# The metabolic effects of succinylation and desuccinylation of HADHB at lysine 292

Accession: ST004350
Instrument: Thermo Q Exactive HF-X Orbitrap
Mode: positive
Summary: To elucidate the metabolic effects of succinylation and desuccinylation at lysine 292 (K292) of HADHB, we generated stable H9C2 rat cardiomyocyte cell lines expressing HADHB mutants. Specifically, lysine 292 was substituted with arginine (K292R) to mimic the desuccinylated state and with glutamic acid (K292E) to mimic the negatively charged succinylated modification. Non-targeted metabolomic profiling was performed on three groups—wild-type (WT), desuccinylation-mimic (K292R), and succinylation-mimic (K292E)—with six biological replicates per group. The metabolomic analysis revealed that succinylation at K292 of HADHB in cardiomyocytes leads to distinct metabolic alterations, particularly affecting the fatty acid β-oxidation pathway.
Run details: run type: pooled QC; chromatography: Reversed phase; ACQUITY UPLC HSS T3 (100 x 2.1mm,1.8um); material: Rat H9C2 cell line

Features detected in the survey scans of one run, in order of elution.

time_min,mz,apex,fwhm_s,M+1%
4.05,604.220,1.5e6,3,-
4.05,83.067,1.1e6,21,-
4.06,882.890,7.6e6,5,83
4.06,732.793,4.5e6,4,-
4.06,317.189,2.0e6,5,-
4.06,611.183,1.5e6,15,-
4.06,329.157,1.4e6,18,-
4.06,234.149,1.3e6,5,-
4.06,508.300,1.2e6,5,-
4.06,165.076,8.8e5,6,-
4.06,293.186,7.9e5,5,-
4.07,510.156,7.3e5,4,-
4.08,229.228,9.9e5,5,-
4.10,174.186,2.0e6,7,-
4.10,208.992,1.6e6,6,-
4.10,209.992,1.5e6,4,-
4.10,468.146,1.1e6,3,-
4.10,237.148,7.6e5,11,-
4.11,302.988,7.8e6,7,18
4.11,234.999,4.5e6,7,-
4.11,835.149,3.2e6,6,-
4.11,287.113,2.9e6,5,-
4.11,835.046,2.2e6,5,-
4.11,201.006,1.5e6,5,-
4.11,96.045,9.5e5,53,-
4.12,548.296,6.8e6,7,64
4.12,731.058,2.1e6,6,76
4.12,659.744,1.6e6,11,-
4.12,177.012,1.3e6,5,-
4.12,340.158,1.2e6,3,-
4.12,256.134,1.0e6,7,-
4.12,116.053,8.0e5,4,-
4.13,80.050,9.9e6,7,-
4.13,149.045,6.8e6,5,-
4.13,167.055,4.3e6,5,-
4.13,880.948,3.0e6,7,52
4.13,191.055,2.6e6,5,-
4.13,192.051,2.5e6,6,-
4.13,242.058,1.6e6,6,-
4.13,202.561,9.5e5,4,-
4.13,193.973,8.1e5,5,-
4.13,209.153,7.9e5,11,-
4.13,202.970,7.8e5,30,-
4.13,93.070,7.1e5,24,-
4.15,548.544,8.1e6,6,37
4.15,197.118,5.6e6,5,-
4.15,548.793,4.4e6,7,-
4.15,247.111,1.1e6,10,-
4.15,189.112,1.0e6,4,-
4.15,120.026,8.8e5,23,-
4.15,251.103,8.7e5,3,-
4.15,112.051,7.1e5,50,-
4.16,282.153,3.1e6,4,-
4.16,300.163,2.4e6,4,-
4.16,730.718,9.3e5,4,-
4.16,153.040,7.5e5,6,-
4.16,121.028,7.4e5,19,-
4.17,313.162,3.1e6,7,-
4.17,881.452,2.5e6,6,61
4.17,562.801,2.0e6,9,-
4.17,178.103,1.9e6,5,-
4.17,410.142,1.6e6,4,-
4.17,179.106,1.5e6,10,-
4.17,352.211,1.3e6,10,-
4.17,279.121,7.7e5,5,-
4.17,80.948,7.6e5,59,-
4.18,262.237,1.7e6,6,-
4.18,714.722,1.1e6,12,-
4.20,264.047,2.8e6,6,-
4.20,110.065,2.0e6,6,-
4.20,248.076,1.8e6,7,-
4.20,172.039,1.8e6,6,-
4.20,266.048,1.7e6,7,-
4.20,562.550,1.5e6,6,89
4.20,173.071,1.4e6,3,-
4.20,241.203,9.7e5,10,-
4.21,488.153,3.8e6,4,26
4.21,889.901,2.4e6,4,-
4.21,166.032,1.8e6,4,-
4.21,793.651,1.5e6,8,-
4.21,146.060,1.1e6,7,-
4.21,128.076,9.6e5,6,-
4.21,239.164,8.3e5,11,-
4.21,83.086,7.0e5,12,-
4.22,234.207,2.8e6,7,-
4.22,216.196,1.4e6,6,-
4.22,363.228,1.3e6,5,-
4.22,714.639,1.1e6,22,-
4.22,274.165,1.1e6,6,-
4.22,160.043,8.0e5,4,-
4.22,100.040,7.7e5,9,-
4.22,81.053,7.7e5,34,-
4.23,180.159,7.9e6,15,12
4.23,107.071,5.1e6,18,-
4.23,192.102,2.9e6,5,-
4.23,201.089,1.2e6,14,-
4.23,659.827,1.2e6,12,-
4.23,124.039,7.9e5,25,-
4.23,251.047,7.9e5,8,-
4.23,198.185,7.2e5,3,-
4.25,89.060,2.6e6,19,-
4.25,199.095,1.2e6,21,-
4.26,177.112,1.2e6,5,-
4.27,238.090,8.6e6,5,-
4.27,304.157,5.5e6,5,-
4.27,835.316,2.1e6,8,-
4.27,934.466,1.9e6,8,-
4.27,183.138,1.1e6,32,-
4.27,710.221,1.0e6,5,-
4.27,400.291,7.3e5,4,-
4.28,278.989,1.8e6,5,-
4.28,318.171,9.5e5,8,-
4.28,433.240,8.7e5,3,-
4.30,119.049,1.7e6,5,-
4.30,111.541,7.6e5,9,-
4.30,157.122,7.0e5,34,-
4.31,557.987,1.4e6,6,79
4.32,225.043,2.9e6,5,-
4.32,792.417,1.9e6,6,-
4.33,792.620,1.6e6,6,-
4.33,163.112,1.3e6,7,-
4.33,659.899,9.8e5,8,-
4.33,223.132,9.3e5,20,-
4.33,213.148,8.6e5,10,-
4.33,251.126,7.2e5,7,-
4.35,80.050,1.0e7,8,-
4.35,150.091,2.4e6,5,-
4.35,305.222,1.8e6,7,-
4.35,257.136,1.3e6,11,-
4.35,246.170,8.0e5,5,-
4.35,244.155,7.0e5,5,-
4.36,209.038,1.7e6,5,-
4.36,253.142,8.5e5,11,-
4.37,448.211,2.3e6,11,-
4.37,637.365,1.4e6,8,-
4.38,216.160,3.3e6,5,-
4.38,198.148,3.0e6,4,-
4.38,524.173,1.5e6,5,-
4.38,262.164,1.2e6,8,-
4.38,238.142,9.5e5,3,-
4.38,170.154,7.8e5,4,-
4.38,213.983,7.2e5,34,-
4.40,477.265,1.3e6,4,-
4.40,267.120,1.1e6,8,-
4.40,95.069,7.5e5,20,-
4.40,537.166,7.1e5,13,-
4.41,218.121,4.5e6,5,-
4.41,260.164,2.9e6,8,-
4.41,177.127,2.0e6,7,-
4.41,358.142,1.9e6,8,-
4.41,96.922,9.5e5,17,-
4.41,612.182,8.1e5,8,-
4.41,267.158,7.8e5,11,-
4.42,340.158,2.1e6,4,-
4.42,207.100,7.7e5,5,-
4.42,222.112,7.1e5,11,-
4.43,589.301,3.2e6,5,-
4.43,881.607,3.1e6,2,-
4.43,611.281,1.7e6,4,-
4.43,794.393,1.7e6,7,-
4.43,353.187,1.4e6,5,-
4.43,166.106,1.3e6,5,-
4.43,345.221,1.2e6,3,-
4.43,229.143,1.1e6,11,-
4.43,714.558,1.1e6,7,-
4.43,188.128,9.6e5,8,-
4.43,209.153,7.5e5,6,-
4.43,209.117,7.3e5,19,-
4.43,251.000,7.1e5,24,-
4.45,793.447,1.6e6,8,-
4.45,291.252,8.6e5,19,-
4.45,620.933,7.0e5,20,-
4.46,198.005,4.9e6,5,-
4.46,881.493,3.2e6,13,-
4.46,835.358,2.8e6,8,-
4.46,604.215,1.1e6,5,-
4.46,153.993,7.9e5,42,-
4.46,164.067,7.2e5,12,-
4.47,183.078,6.5e6,5,-
4.48,521.290,1.2e6,5,-
4.50,163.075,2.6e6,4,-
4.50,309.227,1.2e6,5,-
4.50,202.180,9.6e5,4,-
4.50,316.284,8.9e5,4,-
4.51,117.070,7.9e5,10,-
4.51,210.021,7.9e5,4,-
4.52,526.224,2.0e6,4,-
4.52,187.065,1.8e6,8,-
4.52,131.086,1.3e6,10,-
4.53,190.160,3.6e6,7,16
4.53,835.526,2.4e6,8,-
4.53,934.280,1.5e6,7,-
4.53,130.123,1.2e6,5,-
4.55,173.133,4.4e6,8,15
4.55,291.236,2.6e6,5,-
4.55,99.081,2.1e6,7,-
4.55,239.126,1.6e6,6,-
4.55,659.899,1.1e6,5,-
4.56,157.025,5.1e6,6,-
4.56,144.138,4.6e6,4,-
